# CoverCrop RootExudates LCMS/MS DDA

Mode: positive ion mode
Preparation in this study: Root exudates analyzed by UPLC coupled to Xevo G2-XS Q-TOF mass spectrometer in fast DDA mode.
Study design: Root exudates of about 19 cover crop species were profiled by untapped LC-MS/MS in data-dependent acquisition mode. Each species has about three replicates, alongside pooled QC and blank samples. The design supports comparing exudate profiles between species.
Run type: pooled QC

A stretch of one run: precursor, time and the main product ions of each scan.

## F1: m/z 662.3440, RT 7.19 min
m/z  Intensity
117.091  1000
626.883  894
358.281  624
403.329  624
363.092  612
265.120  600
191.136  506
553.054  483
563.337  483
527.252  459

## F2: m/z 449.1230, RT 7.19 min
m/z  Intensity
393.088  1000
409.189  724
337.021  660
337.036  582
431.267  448
208.107  403
210.150  365
391.233  343
153.065  249
229.047  249

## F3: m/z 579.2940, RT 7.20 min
m/z  Intensity
579.297  1000
529.427  234
557.030  152
550.288  149
271.138  146
133.088  140
493.095  137
435.234  117
295.153  111
185.036  94

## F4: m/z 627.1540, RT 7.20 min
m/z  Intensity
546.095  1000
383.125  645
229.044  594
498.724  592
391.243  566
294.247  513
523.121  513
584.182  487
413.126  473
604.787  473

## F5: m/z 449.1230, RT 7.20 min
m/z  Intensity
337.025  1000
393.087  541
393.075  287
432.256  227
338.030  217
368.246  160
389.241  160
366.053  157
393.104  156
421.217  134

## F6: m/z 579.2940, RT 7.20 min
m/z  Intensity
207.064  1000
550.278  986
139.085  777
454.212  777
249.225  739
545.281  739
281.125  720
445.146  702
493.112  702
398.058  682

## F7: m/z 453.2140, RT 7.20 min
m/z  Intensity
382.159  1000
412.204  969
197.115  953
393.183  875
412.123  828
436.210  828
161.064  594
155.001  531
318.181  516
373.137  516

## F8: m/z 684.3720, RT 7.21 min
m/z  Intensity
684.369  1000
305.185  147
632.285  125
229.044  115
265.119  112
636.724  104
492.272  101
347.188  96
365.045  96
500.799  88

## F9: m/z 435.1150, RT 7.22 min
m/z  Intensity
139.049  1000
255.140  893
210.109  825
237.168  728
254.047  665
161.131  601
183.121  592
228.131  568
336.295  553
407.246  553

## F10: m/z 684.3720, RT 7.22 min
m/z  Intensity
684.366  1000
576.777  193
140.070  90
256.081  81
514.170  80
599.158  74
211.063  65
294.155  63
438.839  61
389.697  52

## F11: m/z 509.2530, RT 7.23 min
m/z  Intensity
427.751  1000
247.145  827
181.131  815
136.076  686
72.084  575
283.135  501
243.956  484
136.085  444
213.136  428
132.106  395

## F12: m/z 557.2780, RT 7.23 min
m/z  Intensity
330.075  1000
237.060  678
280.744  629
318.037  613
416.254  613
520.266  597
489.111  532
321.147  484
536.241  484
135.086  452
